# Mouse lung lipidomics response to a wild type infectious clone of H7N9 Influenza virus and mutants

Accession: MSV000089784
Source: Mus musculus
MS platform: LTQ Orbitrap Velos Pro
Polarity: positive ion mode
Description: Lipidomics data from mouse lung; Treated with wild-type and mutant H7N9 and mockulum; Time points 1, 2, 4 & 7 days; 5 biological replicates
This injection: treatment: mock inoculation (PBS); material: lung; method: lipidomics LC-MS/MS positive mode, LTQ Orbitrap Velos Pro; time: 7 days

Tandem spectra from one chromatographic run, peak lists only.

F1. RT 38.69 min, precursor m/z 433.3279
    (85.0947 25)
    (99.0790 14)
    (127.0407 48)
    (141.0460 59)
    (148.9382 36)
    (275.0564 100)
    (289.0502 97)
    (293.1132 25)
    (307.1517 20)
    (320.8680 15)
    (322.8676 12)
    (415.2824 6)

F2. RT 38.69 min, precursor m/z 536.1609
    (147.0650 3)
    (149.0441 51)
    (167.0546 11)
    (221.0832 11)
    (223.0624 10)
    (225.0419 4)
    (239.0934 6)
    (281.0498 74)
    (299.0604 100)
    (326.9634 6)
    (341.0162 10)
    (344.9746 21)
    (359.0267 15)
    (415.0347 44)

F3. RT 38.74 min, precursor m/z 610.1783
    (149.0439 17)
    (167.0550 3)
    (184.0721 3)
    (221.0830 28)
    (239.0933 12)
    (266.9974 4)
    (281.0498 16)
    (285.0082 29)
    (299.0602 21)
    (344.9743 5)
    (355.0679 100)
    (400.9828 13)
    (415.0345 8)
    (418.9930 7)

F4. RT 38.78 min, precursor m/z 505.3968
    (135.1035 5)
    (155.1152 5)
    (193.1171 4)
    (194.1540 7)
    (207.1516 17)
    (221.0627 14)
    (239.1222 8)
    (265.2657 8)
    (281.2570 9)
    (282.8886 20)
    (300.3055 8)
    (308.1992 10)
    (327.2722 9)
    (343.0858 13)
    (379.4003 8)
    (386.3282 3)
    (424.2188 5)
    (447.2976 4)
    (459.0368 9)
    (460.4218 100)
    (487.4994 46)
    (488.4187 7)
    (489.1919 11)
    (489.9346 4)

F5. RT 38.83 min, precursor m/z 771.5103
    (194.9340 17)
    (195.9380 4)
    (433.3141 4)
    (459.2781 8)
    (576.5684 4)
    (577.5604 18)
    (597.5483 8)
    (598.5427 10)
    (599.5470 100)
    (600.6284 4)
    (617.6277 3)
    (753.5494 6)

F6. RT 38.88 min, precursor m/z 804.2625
    (184.0087 10)
    (223.0421 7)
    (266.9467 9)
    (280.9930 52)
    (297.1241 12)
    (341.0043 13)
    (355.0281 38)
    (371.0570 51)
    (385.3407 8)
    (386.2136 9)
    (389.0513 9)
    (418.2645 13)
    (419.3303 14)
    (429.1572 52)
    (445.1194 53)
    (503.0983 100)
    (519.1371 20)
    (523.2400 31)
    (524.2872 20)
    (605.6490 5)
    (618.6387 4)
    (619.6373 45)
    (631.6565 8)
    (632.6073 4)
    (650.4934 5)
    (741.1172 59)
    (785.5569 31)
    (786.6274 17)

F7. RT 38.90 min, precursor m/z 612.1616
    (149.0438 21)
    (184.0719 4)
    (221.0829 25)
    (222.0828 6)
    (223.0636 21)
    (225.0411 9)
    (230.2659 3)
    (239.0934 13)
    (241.0910 7)
    (281.0496 37)
    (283.0477 11)
    (285.0080 26)
    (286.0084 10)
    (287.0058 20)
    (299.0600 43)
    (300.0614 9)
    (301.0570 13)
    (346.3788 3)
    (346.9757 5)
    (355.0679 88)
    (356.0685 31)
    (357.0657 100)
    (400.9838 5)
    (402.9827 12)
    (417.0334 10)
    (420.9902 6)
    (602.5400 3)

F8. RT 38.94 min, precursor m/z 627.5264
    (159.1044 4)
    (171.0238 5)
    (173.1505 4)
    (185.0726 3)
    (199.1588 4)
    (201.0894 4)
    (203.1671 4)
    (240.1784 4)
    (269.2209 8)
    (313.1923 8)
    (314.2198 12)
    (315.2679 6)
    (339.2754 30)
    (340.2529 35)
    (341.2888 100)
    (342.3195 3)
    (343.3755 3)
    (370.2530 10)
    (371.2707 6)
    (469.3946 4)
    (609.5436 8)

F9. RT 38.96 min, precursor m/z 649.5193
    (141.0727 11)
    (155.0187 7)
    (157.0427 11)
    (159.1130 13)
    (167.1410 9)
    (169.0232 21)
    (187.1570 10)
    (195.0085 8)
    (197.1305 8)
    (199.1790 14)
    (201.0744 13)
    (203.1280 7)
    (211.0959 22)
    (213.2223 7)
    (223.1491 10)
    (227.1853 7)
    (247.2690 8)
    (251.2125 9)
    (265.2675 31)
    (293.3404 10)
    (311.3065 7)
    (339.2791 100)
    (367.3901 15)
    (383.3593 8)
    (519.1414 9)
    (593.4246 27)
    (613.6038 10)
    (631.4809 48)

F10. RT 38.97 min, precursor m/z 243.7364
    (123.0791 100)
    (127.1225 39)
    (240.1066 45)

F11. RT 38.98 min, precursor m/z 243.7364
    (96.9858 3)
    (123.1173 13)
    (127.9972 11)
    (132.1175 5)
    (151.0936 10)
    (157.0712 4)
    (167.1265 22)
    (169.1266 3)
    (181.1421 10)
    (182.1718 22)
    (183.1395 14)
    (184.1415 13)
    (186.0424 6)
    (187.1092 11)
    (197.1977 6)
    (199.0663 15)
    (201.1143 9)
    (202.1470 30)
    (207.0956 8)
    (208.0541 11)
    (211.2151 10)
    (215.1281 24)
    (225.1573 76)
    (226.2325 63)
    (227.0966 100)

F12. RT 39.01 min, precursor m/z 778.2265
    (184.0634 6)
    (267.0301 4)
    (281.1742 18)
    (282.1104 7)
    (283.1127 8)
    (297.0671 6)
    (341.1364 6)
    (355.0405 11)
    (356.0366 5)
    (357.0706 10)
    (371.1897 16)
    (372.1943 9)
    (373.1469 20)
    (391.1998 4)
    (429.1591 12)
    (430.1392 12)
    (431.1517 17)
    (445.2061 12)
    (446.1801 7)
    (447.1683 14)
    (503.1110 16)
    (504.1837 18)
    (505.2050 43)
    (520.3288 5)
    (521.2458 7)
    (606.6101 6)
    (743.1355 100)
    (760.6663 8)

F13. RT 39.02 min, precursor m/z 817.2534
    (184.0898 9)
    (576.6129 3)
    (599.6002 100)
    (600.5728 95)
    (630.7557 3)
    (631.7471 14)
    (632.6608 23)
    (645.6168 12)
    (663.4478 4)
    (684.4608 5)
    (798.5923 5)
    (799.6389 16)

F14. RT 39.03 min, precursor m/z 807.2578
    (184.1190 15)
    (223.1002 15)
    (281.0968 29)
    (282.0692 28)
    (283.1072 22)
    (299.1387 15)
    (355.1266 21)
    (356.1364 30)
    (357.1026 24)
    (358.1791 17)
    (371.1495 22)
    (372.1782 34)
    (373.2155 38)
    (374.1921 25)
    (430.1709 38)
    (431.1170 34)
    (432.2650 35)
    (446.2238 23)
    (447.2285 21)
    (448.2407 36)
    (503.2176 29)
    (504.2550 57)
    (505.2739 60)
    (506.1332 74)
    (522.2263 26)
    (743.5438 26)
    (744.2853 100)
    (751.4591 28)

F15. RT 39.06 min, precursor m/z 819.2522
    (109.0599 5)
    (123.9162 4)
    (138.0541 4)
    (184.0722 17)
    (195.0017 100)
    (211.7813 4)
    (240.7343 5)
    (259.2040 4)
    (287.3405 4)
    (301.8224 5)
    (321.0990 4)
    (447.3326 8)
    (453.4250 4)
    (505.3073 4)
    (543.1896 4)
    (564.4700 4)
    (625.5146 10)
    (630.2315 4)
    (647.4956 13)
    (732.4421 4)

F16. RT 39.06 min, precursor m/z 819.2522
    (195.0204 7)
    (575.6818 24)
    (601.6350 17)
    (602.6404 7)
    (625.5817 18)
    (633.5986 6)
    (634.6518 10)
    (647.5792 100)
    (665.5620 4)
    (800.9167 4)

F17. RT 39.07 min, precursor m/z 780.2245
    (184.0802 8)
    (281.0875 6)
    (282.1743 4)
    (283.0411 8)
    (356.1022 4)
    (357.1350 12)
    (359.2006 4)
    (371.0984 4)
    (372.1588 6)
    (373.1296 12)
    (374.1082 7)
    (375.0915 4)
    (391.1449 4)
    (430.0817 5)
    (431.2070 11)
    (432.1325 9)
    (433.1999 7)
    (447.1945 10)
    (448.2280 8)
    (449.2383 9)
    (504.1553 6)
    (505.2245 22)
    (506.1517 11)
    (507.1769 21)
    (521.3225 5)
    (523.2090 4)
    (743.6667 9)
    (745.1125 100)

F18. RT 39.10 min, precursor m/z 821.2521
    (110.8567 3)
    (120.9657 19)
    (124.0362 7)
    (176.9918 4)
    (184.0723 88)
    (195.0017 67)
    (196.0051 7)
    (222.0125 100)
    (223.0162 4)
    (442.8357 3)
    (459.2465 4)
    (599.4907 5)
    (621.4828 9)
    (622.4749 5)
    (626.5219 7)
    (648.5003 7)
    (805.5509 3)

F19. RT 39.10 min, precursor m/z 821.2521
    (184.0858 5)
    (194.8961 5)
    (221.9558 33)
    (222.9178 6)
    (575.6698 11)
    (576.6400 7)
    (577.6375 4)
    (599.6237 5)
    (600.6863 4)
    (603.6952 4)
    (621.6196 21)
    (622.6284 9)
    (626.7524 13)
    (627.7889 3)
    (635.6668 4)
    (636.6439 4)
    (647.7125 10)
    (648.6050 100)
    (649.6179 28)
    (666.6086 7)
    (719.6313 20)
    (720.5431 9)
    (743.8203 4)
    (802.8657 6)
    (803.6937 6)

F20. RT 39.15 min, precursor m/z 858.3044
    (184.0629 4)
    (283.0259 13)
    (575.5525 10)
    (597.5060 8)
    (598.5128 10)
    (599.8214 7)
    (600.5966 11)
    (601.6190 5)
    (615.4381 8)
    (625.6606 4)
    (640.6571 4)
    (672.5991 9)
    (673.6354 100)
    (685.2953 9)
    (729.7572 5)
    (739.7484 4)
    (757.6752 6)
    (759.7183 6)
    (760.6143 4)
    (770.6062 8)
    (771.6500 19)
    (797.6846 13)
    (798.5200 7)
    (799.7122 6)
    (821.7919 4)
    (822.5989 8)
    (839.8708 31)
    (840.7260 26)

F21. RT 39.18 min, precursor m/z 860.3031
    (183.9015 5)
    (286.0348 5)
    (500.3308 6)
    (548.1951 5)
    (575.7023 9)
    (589.6779 6)
    (599.5374 9)
    (600.6266 29)
    (604.1935 6)
    (615.5377 10)
    (624.7019 6)
    (653.6971 7)
    (657.8599 9)
    (674.6968 24)
    (675.6624 100)
    (717.6287 5)
    (737.7546 7)
    (755.5686 11)
    (762.5795 12)
    (763.6515 6)
    (772.6283 29)
    (773.6465 14)
    (800.7231 5)
    (802.6643 34)
    (824.6130 10)
    (841.6898 24)
    (842.7054 48)
    (843.8201 7)

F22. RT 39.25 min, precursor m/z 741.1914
    (184.0589 26)
    (227.2211 19)
    (364.4132 24)
    (377.2984 22)
    (441.4846 18)
    (459.2887 18)
    (461.3904 12)
    (467.4230 16)
    (556.4932 12)
    (561.6080 13)
    (600.5643 31)
    (609.6274 12)
    (620.2660 12)
    (625.3483 15)
    (631.3907 21)
    (643.5796 49)
    (677.7100 23)
    (680.5892 19)
    (681.5811 100)
    (682.7036 60)
    (683.4155 15)
    (693.6051 13)
    (696.5758 25)
    (707.4440 13)
    (722.5809 41)
    (723.5964 68)
    (724.5509 15)
    (732.6226 11)

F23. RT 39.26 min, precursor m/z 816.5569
    (184.0028 3)
    (272.7263 5)
    (599.5990 100)
    (600.4194 5)
    (624.6702 3)
    (627.7874 4)
    (629.6493 3)
    (631.7572 75)
    (645.6342 11)
    (771.8783 4)
    (798.9630 4)
    (799.6521 5)

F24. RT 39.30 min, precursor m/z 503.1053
    (147.0649 8)
    (149.0441 100)
    (167.0544 20)
    (221.0833 17)
    (239.0944 6)
    (281.0496 57)
    (299.0603 70)
    (326.9641 9)
    (341.0164 11)
    (344.9745 41)
    (359.0274 15)
    (415.0345 25)

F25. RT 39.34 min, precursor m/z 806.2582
    (267.0543 10)
    (281.0259 39)
    (282.1107 12)
    (283.0356 25)
    (297.0444 19)
    (298.1160 11)
    (341.0895 8)
    (342.0209 13)
    (355.0541 31)
    (356.1848 12)
    (357.0975 28)
    (371.1026 41)
    (372.0708 33)
    (373.1505 33)
    (391.1116 11)
    (429.0692 31)
    (430.1280 19)
    (431.1048 54)
    (445.2068 25)
    (446.0962 20)
    (447.1387 32)
    (503.1909 46)
    (504.1711 41)
    (505.1352 74)
    (520.4047 8)
    (521.1708 22)
    (742.1436 13)
    (743.2190 100)

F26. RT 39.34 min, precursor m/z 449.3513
    (85.0981 26)
    (86.0870 9)
    (99.0673 17)
    (141.0595 72)
    (142.0671 64)
    (143.0683 15)
    (149.0444 5)
    (149.9721 3)
    (289.0825 37)
    (290.1095 89)
    (291.1277 100)
    (308.1828 15)
    (309.2090 14)
    (313.2859 3)
    (431.3908 5)
    (433.1961 3)

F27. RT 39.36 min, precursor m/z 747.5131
    (184.0947 14)
    (313.3472 5)
    (337.2867 6)
    (362.3131 3)
    (363.2934 3)
    (364.3561 7)
    (384.3665 4)
    (433.2914 5)
    (434.2921 4)
    (435.3317 6)
    (467.2401 4)
    (469.4378 6)
    (575.5834 100)
    (621.7167 7)
    (649.6063 6)
    (687.2719 6)
    (729.6016 19)
    (730.5861 6)

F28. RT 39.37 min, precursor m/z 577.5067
    (123.1603 14)
    (135.0883 18)
    (137.0476 11)
    (149.1351 19)
    (151.0737 10)
    (163.1716 21)
    (164.1339 12)
    (165.0838 10)
    (175.1389 17)
    (177.1879 14)
    (222.2290 9)
    (239.2376 57)
    (240.1936 53)
    (241.2283 19)
    (245.1824 21)
    (246.2469 20)
    (247.3074 9)
    (263.2890 61)
    (264.2428 100)
    (265.3235 44)
    (319.2784 51)
    (320.3217 100)
    (321.2900 55)
    (502.5914 26)
    (503.5646 33)
    (520.5976 13)
    (521.5817 15)
    (559.6189 17)

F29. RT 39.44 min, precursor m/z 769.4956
    (194.9187 39)
    (575.5363 34)
    (597.5327 100)
    (615.6141 5)

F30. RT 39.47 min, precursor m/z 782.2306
    (184.0001 76)
    (433.1735 11)
    (506.1910 13)
    (507.2277 18)
    (509.1402 14)
    (641.5901 45)
    (722.4954 14)
    (723.6113 28)
    (747.2070 100)
    (763.5553 13)
    (764.5908 12)

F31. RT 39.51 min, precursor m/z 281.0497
    (151.0971 7)
    (155.1084 5)
    (169.2038 3)
    (183.0025 3)
    (205.8602 4)
    (207.1974 6)
    (209.1679 3)
    (221.1345 29)
    (223.0888 9)
    (235.1909 11)
    (239.2241 8)
    (245.1569 15)
    (253.1657 5)
    (262.2707 6)
    (263.1836 100)
    (265.0403 5)

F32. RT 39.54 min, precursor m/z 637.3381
    (215.0610 4)
    (229.0538 6)
    (285.1180 6)
    (297.0592 14)
    (311.0966 4)
    (337.2426 3)
    (353.1587 21)
    (367.1973 11)
    (375.0919 36)
    (385.2216 4)
    (417.1445 4)
    (431.1665 100)
    (581.2709 19)

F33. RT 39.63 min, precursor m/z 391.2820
    (113.0695 30)
    (148.9263 99)
    (167.0427 21)
    (260.9414 24)
    (279.1176 100)
    (373.3077 7)

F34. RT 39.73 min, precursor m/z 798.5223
    (184.0883 41)
    (222.0288 8)
    (306.2070 8)
    (307.0842 4)
    (459.3121 17)
    (460.2593 23)
    (496.3811 21)
    (599.5767 97)
    (603.5740 6)
    (613.6284 47)
    (624.4965 5)
    (625.6689 9)
    (626.6472 50)
    (657.6249 13)
    (686.6553 4)
    (697.6084 12)
    (698.6339 6)
    (699.5240 5)
    (700.5758 6)
    (711.6080 7)
    (727.6062 9)
    (739.0359 5)
    (739.6499 12)
    (740.7018 5)
    (753.7721 4)
    (780.0861 11)
    (780.7548 100)
    (781.7780 7)

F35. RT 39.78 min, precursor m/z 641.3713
    (194.9483 100)
    (283.1996 6)
    (341.2963 4)
    (433.4083 8)
    (434.2957 6)
    (456.3579 4)
    (516.5548 3)
    (547.5591 3)
    (565.4847 3)
    (578.4653 5)
    (581.3429 5)
    (622.6878 6)
    (623.5991 16)
    (624.5640 5)

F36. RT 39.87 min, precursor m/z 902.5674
    (287.0262 33)
    (455.4252 27)
    (456.3290 20)
    (469.4426 27)
    (470.3757 35)
    (550.5244 7)
    (603.9260 6)
    (625.5682 9)
    (642.6420 10)
    (717.7653 33)
    (791.7354 9)
    (795.1932 5)
    (803.8893 5)
    (815.5768 41)
    (817.6427 100)
    (818.6068 11)
    (819.3593 6)
    (821.2823 6)
    (828.6787 6)
    (842.6146 20)
    (843.6448 10)
    (844.9156 9)
    (858.5682 8)
    (866.5099 7)
    (867.8263 10)
    (870.7426 7)
    (884.8158 41)
    (885.7178 16)

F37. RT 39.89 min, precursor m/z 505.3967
    (198.9874 4)
    (222.0126 5)
    (282.0305 6)
    (283.1142 23)
    (307.6647 3)
    (341.3173 6)
    (367.1811 4)
    (389.3105 5)
    (395.2869 4)
    (407.3408 8)
    (408.3786 4)
    (418.3731 5)
    (445.3195 10)
    (447.4826 13)
    (460.2794 100)
    (461.2461 3)
    (463.3434 3)
    (487.4549 34)
    (488.3087 9)
    (489.1260 8)
    (496.9299 7)

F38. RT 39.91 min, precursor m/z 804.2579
    (184.0972 7)
    (207.0620 5)
    (222.9675 6)
    (267.0280 12)
    (281.0887 43)
    (297.0520 11)
    (299.0131 4)
    (324.9965 3)
    (341.0310 26)
    (355.0625 39)
    (371.0528 54)
    (389.0601 8)
    (429.0968 71)
    (445.1738 49)
    (503.1038 100)
    (503.9948 3)
    (519.1718 20)
    (523.2043 4)
    (605.6140 4)
    (619.5229 43)
    (631.5647 6)
    (717.6218 4)
    (739.8240 4)
    (741.1239 75)
    (745.5188 5)
    (785.6136 7)
    (786.8113 16)

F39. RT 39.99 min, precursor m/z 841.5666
    (655.6798 12)
    (656.6379 100)
    (657.2841 5)
    (823.5305 4)

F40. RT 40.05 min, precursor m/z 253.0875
    (59.0838 42)
    (123.1085 3)
    (125.1156 5)
    (151.1270 6)
    (153.1682 5)
    (155.0556 3)
    (163.0667 3)
    (165.0561 5)
    (169.0874 6)
    (174.9547 5)
    (193.0573 20)
    (195.0470 72)
    (197.0396 13)
    (207.2049 13)
    (210.9539 91)
    (217.2448 21)
    (225.1830 4)
    (235.1812 100)
    (235.9262 3)

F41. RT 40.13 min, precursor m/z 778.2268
    (183.9541 86)
    (281.1118 9)
    (355.1266 12)
    (356.0825 7)
    (357.0387 11)
    (361.2440 37)
    (371.1522 8)
    (372.0991 9)
    (373.1456 13)
    (418.2578 100)
    (429.0609 9)
    (430.1309 9)
    (431.0479 14)
    (445.1827 8)
    (447.1281 11)
    (492.3736 8)
    (503.2202 9)
    (504.1670 15)
    (505.1041 29)
    (520.4198 7)
    (521.2219 9)
    (538.3281 6)
    (593.5503 6)
    (637.6541 9)
    (741.8362 6)
    (743.1161 92)
    (759.7903 10)
    (760.6293 72)

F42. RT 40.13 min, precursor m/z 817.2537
    (90.9430 4)
    (109.1000 4)
    (176.9915 4)
    (184.0721 40)
    (195.0014 9)
    (198.9731 100)
    (216.9833 9)
    (219.1713 4)
    (235.0463 6)
    (325.2130 4)
    (327.2234 4)
    (439.2157 5)
    (513.2571 7)
    (535.2369 8)
    (537.2546 5)
    (538.2535 4)
    (562.2474 5)
    (601.5142 27)
    (645.8402 3)
    (786.4221 3)

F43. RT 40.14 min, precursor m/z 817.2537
    (198.9126 7)
    (601.5968 100)
    (602.2726 5)
    (632.6582 5)
    (633.7106 17)
    (645.6264 3)
    (799.7205 3)
    (800.8198 3)

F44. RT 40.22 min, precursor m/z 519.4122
    (177.2041 5)
    (235.2035 4)
    (281.0925 7)
    (291.2497 4)
    (312.0023 6)
    (313.1660 5)
    (341.4041 6)
    (388.1991 6)
    (415.1731 6)
    (429.2910 8)
    (431.3085 4)
    (440.2787 5)
    (445.3922 4)
    (456.3408 8)
    (458.3521 6)
    (459.4290 11)
    (461.3252 12)
    (472.5170 6)
    (474.2927 45)
    (475.4412 4)
    (476.2853 4)
    (483.4352 10)
    (485.2788 4)
    (501.4311 100)
    (502.5125 22)
    (503.2181 18)
    (508.0121 7)
    (510.5168 8)

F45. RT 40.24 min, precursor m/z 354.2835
    (103.0738 100)
    (175.0856 68)
    (267.0087 4)
    (309.3294 3)
    (337.2883 31)

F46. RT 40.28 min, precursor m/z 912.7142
    (283.1326 19)
    (287.0603 26)
    (497.2209 19)
    (583.2914 18)
    (584.2040 24)
    (600.5311 20)
    (608.3790 22)
    (625.7054 20)
    (649.5492 41)
    (652.5679 55)
    (727.6124 46)
    (750.6060 33)
    (767.6285 20)
    (771.6067 18)
    (772.9813 29)
    (782.6442 18)
    (787.6421 18)
    (791.6036 20)
    (792.4604 41)
    (793.5782 35)
    (825.7070 43)
    (828.6539 26)
    (836.7955 27)
    (849.7095 21)
    (854.7251 27)
    (877.8660 19)
    (894.7159 100)
    (895.6383 32)

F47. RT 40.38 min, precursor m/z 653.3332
    (323.1497 3)
    (353.1549 6)
    (369.1592 10)
    (383.2502 4)
    (391.0950 23)
    (417.1120 3)
    (447.1580 100)
    (448.1246 3)
    (597.2471 12)

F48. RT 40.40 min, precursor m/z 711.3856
    (264.3195 4)
    (353.2887 5)
    (369.2805 7)
    (447.2365 3)
    (526.4006 3)
    (530.5658 6)
    (531.6289 12)
    (549.6675 3)
    (610.4520 6)
    (613.6251 7)
    (648.4564 23)
    (651.5924 8)
    (653.3754 100)
    (654.0352 3)
    (665.5704 8)
    (666.4700 81)
    (667.4478 3)
    (693.5488 18)

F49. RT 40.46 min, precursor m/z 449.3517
    (85.0933 19)
    (99.0972 15)
    (100.0685 9)
    (141.0838 59)
    (142.0905 47)
    (143.0608 12)
    (148.9388 7)
    (149.9805 6)
    (243.0417 4)
    (289.1616 43)
    (290.1760 100)
    (291.1158 99)
    (307.2686 3)
    (308.1787 18)
    (309.1373 21)
    (431.4205 8)
    (432.9880 4)

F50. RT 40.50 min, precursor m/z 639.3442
    (161.0355 3)
    (179.0465 2)
    (225.0665 3)
    (243.0171 5)
    (255.0766 5)
    (256.0800 5)
    (281.1287 10)
    (282.1320 9)
    (311.1394 16)
    (312.1427 17)
    (313.1454 4)
    (337.1913 6)
    (338.1948 9)
    (339.1984 3)
    (367.2016 16)
    (368.2052 25)
    (369.2080 8)
    (375.1101 9)
    (376.1137 10)
    (377.1161 3)
    (385.2132 4)
    (386.2157 7)
    (387.2189 3)
    (431.1724 43)
    (432.1760 67)
    (433.1785 25)
    (639.3457 100)

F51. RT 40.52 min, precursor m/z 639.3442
    (311.1875 3)
    (312.1291 4)
    (338.2583 3)
    (353.1922 3)
    (354.2051 3)
    (367.2265 7)
    (368.2219 12)
    (375.1190 30)
    (376.1408 35)
    (377.1402 9)
    (386.2206 4)
    (418.2769 4)
    (431.2043 59)
    (432.2182 100)
    (433.1867 25)
    (582.4204 4)
    (583.4379 4)
